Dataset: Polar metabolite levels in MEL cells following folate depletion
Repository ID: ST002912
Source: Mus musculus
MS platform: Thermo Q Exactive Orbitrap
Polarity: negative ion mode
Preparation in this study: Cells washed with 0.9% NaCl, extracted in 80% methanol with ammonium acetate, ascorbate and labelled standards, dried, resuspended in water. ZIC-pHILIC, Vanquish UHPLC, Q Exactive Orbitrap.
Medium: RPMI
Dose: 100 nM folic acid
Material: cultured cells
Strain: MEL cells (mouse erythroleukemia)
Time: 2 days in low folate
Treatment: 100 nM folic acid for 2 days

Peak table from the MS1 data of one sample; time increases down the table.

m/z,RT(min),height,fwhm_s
313.130,3.04,4.6e4,19
172.041,3.04,4.0e4,12
257.079,3.06,4.0e4,16
126.020,3.06,3.0e4,25
85.066,3.09,4.3e4,20
101.989,3.09,3.5e4,31
192.051,3.09,3.4e4,10
227.130,3.11,8.8e4,45
448.214,3.11,5.3e4,17
105.056,3.11,5.2e4,12
149.028,3.11,4.9e4,19
140.072,3.11,3.4e4,138
100.946,3.11,3.3e4,10
215.104,3.11,3.1e4,19
161.046,3.13,3.5e5,22
98.949,3.13,8.1e4,10
152.535,3.13,5.4e4,96
223.603,3.13,4.6e4,22
136.052,3.13,4.1e4,17
133.992,3.13,3.0e4,12
168.078,3.16,3.8e4,13
156.953,3.16,3.4e4,35
95.025,3.16,3.3e4,13
213.114,3.16,3.1e4,31
750.550,3.16,2.9e4,15
375.032,3.18,1.4e5,13
200.943,3.18,3.1e4,54
102.990,3.18,3.0e4,7
226.109,3.18,2.9e4,29
205.036,3.21,3.6e5,28
176.021,3.21,2.3e5,15
162.903,3.21,7.4e4,9
118.958,3.21,4.9e4,231
155.108,3.21,3.9e4,104
121.077,3.21,3.1e4,10
186.114,3.23,2.1e5,23
164.900,3.23,3.6e4,6
127.030,3.26,4.1e5,12
131.035,3.26,1.3e5,29
126.056,3.26,6.7e4,34
317.116,3.26,4.2e4,18
139.939,3.26,3.5e4,122
146.029,3.28,9.6e4,23
341.197,3.28,3.1e4,39
176.039,3.30,5.5e5,23
220.937,3.30,8.0e4,138
227.104,3.30,4.6e4,31
173.046,3.30,3.5e4,57
145.984,3.30,3.0e4,38
261.125,3.30,3.0e4,35
130.015,3.33,2.6e5,15
321.114,3.35,4.4e4,29
206.039,3.35,3.0e4,23
316.153,3.35,2.9e4,22
152.987,3.38,6.2e4,16
229.039,3.40,3.5e4,16
117.056,3.43,5.1e5,25
257.031,3.43,1.8e5,15
174.023,3.43,6.0e4,22
174.013,3.43,2.9e4,10
96.978,3.45,4.6e5,137
764.525,3.45,6.3e4,50
140.036,3.45,3.5e4,149
135.030,3.47,3.9e5,28
116.935,3.47,1.9e5,92
241.073,3.47,3.6e4,19
139.077,3.47,3.5e4,47
183.067,3.50,6.0e5,13
130.932,3.50,3.1e5,96
132.930,3.50,1.3e5,82
220.029,3.50,1.2e5,20
201.125,3.50,7.2e4,32
238.073,3.50,6.6e4,23
169.000,3.50,5.1e4,12
162.013,3.50,3.7e4,15
118.059,3.50,3.5e4,18
309.281,3.50,3.0e4,95
843.567,3.50,2.9e4,13
276.019,3.50,2.9e4,19
239.093,3.50,2.9e4,32
145.051,3.52,1.8e5,22
228.932,3.52,1.1e5,138
144.067,3.52,6.1e4,35
134.865,3.52,5.2e4,58
107.934,3.52,5.1e4,69
151.052,3.52,3.8e4,99
124.992,3.52,3.2e4,10
86.025,3.52,3.1e4,45
114.937,3.55,3.2e5,80
105.936,3.55,9.5e4,128
208.065,3.55,3.7e4,12
113.025,3.57,6.2e4,96
129.025,3.57,3.0e4,15
255.089,3.60,3.9e5,23
263.045,3.60,3.4e5,15
232.925,3.60,2.4e5,13
248.974,3.60,8.1e4,270
132.868,3.60,7.6e4,67
125.900,3.60,7.3e4,18
289.043,3.60,4.9e4,13
265.024,3.60,3.1e4,12
201.029,3.60,3.1e4,9
164.036,3.60,3.1e4,64
213.514,3.60,3.1e4,23
85.030,3.62,4.5e5,32
98.025,3.62,2.2e5,28
249.050,3.62,2.2e5,16
392.121,3.62,1.1e5,39
459.328,3.62,9.4e4,242
204.034,3.62,9.2e4,29
138.056,3.62,7.2e4,29
213.012,3.62,5.4e4,39
342.168,3.62,4.6e4,51
401.086,3.62,3.5e4,9
297.048,3.62,2.9e4,13
227.068,3.65,5.6e5,16
290.064,3.65,4.9e5,17
96.978,3.65,4.7e5,10
191.083,3.65,2.0e5,23
281.090,3.65,1.4e5,19
147.067,3.65,1.2e5,39
227.141,3.65,1.2e5,41
311.051,3.65,9.3e4,16
143.035,3.65,6.7e4,31
117.929,3.65,6.3e4,138
212.021,3.65,3.6e4,17
112.017,3.65,3.4e4,13
169.124,3.65,3.3e4,32
137.036,3.67,5.9e5,22
293.040,3.67,4.2e4,13
94.956,3.67,3.8e4,179
284.126,3.67,3.3e4,39
141.056,3.67,3.3e4,28
184.062,3.67,3.2e4,26
261.150,3.67,3.1e4,54
215.013,3.67,3.0e4,39
154.960,3.67,2.9e4,13
184.968,3.69,1.0e5,167
231.136,3.69,8.6e4,39
190.049,3.69,4.8e4,15
150.057,3.72,1.7e5,15
159.067,3.72,1.3e5,19
170.997,3.72,8.8e4,189
263.129,3.72,5.9e4,28
167.055,3.72,3.1e4,12
395.391,3.72,3.0e4,86
268.047,3.74,1.0e5,22
177.023,3.74,6.5e4,20
239.079,3.77,2.1e5,18
154.948,3.77,1.4e5,6
125.901,3.77,7.5e4,15
194.046,3.77,3.6e4,15
95.006,3.77,3.3e4,114
181.088,3.77,2.9e4,108
174.078,3.79,5.1e4,31
277.120,3.79,4.5e4,34
289.094,3.79,3.9e4,42
341.197,3.79,2.9e4,57
220.179,3.79,2.9e4,60
166.052,3.81,1.8e5,18
133.992,3.81,1.2e5,16
196.011,3.81,4.3e4,176
267.146,3.81,3.7e4,35
200.174,3.81,3.4e4,127
192.034,3.84,5.8e5,35
85.030,3.84,5.3e5,37
117.020,3.84,4.1e5,23
134.974,3.84,6.6e4,111
197.959,3.84,4.5e4,137
251.104,3.84,3.3e4,41
129.015,3.84,3.2e4,12
185.112,3.84,2.9e4,31
130.023,3.86,3.5e5,45
188.940,3.86,3.5e5,205
194.940,3.86,2.4e5,6
154.948,3.86,1.9e5,6
173.958,3.86,1.3e5,13
174.955,3.86,1.3e5,12
132.057,3.86,1.3e5,12
182.932,3.86,9.0e4,219
122.025,3.86,8.3e4,41
162.078,3.86,6.0e4,15
146.966,3.86,5.0e4,105
129.025,3.86,4.1e4,13
125.047,3.86,3.8e4,16
278.115,3.86,3.2e4,41
122.036,3.86,3.1e4,13
360.890,3.86,3.1e4,42
82.030,3.86,2.9e4,31
154.051,3.86,2.9e4,44
158.046,3.91,3.2e4,23
272.126,3.94,9.7e4,41
133.015,3.94,7.8e4,66
125.900,3.94,7.4e4,38
185.010,3.96,1.6e5,18
320.897,3.96,6.6e4,85
196.041,3.96,4.8e4,35
154.960,3.96,3.7e4,28
91.030,3.96,3.7e4,74
275.168,3.96,3.6e4,53
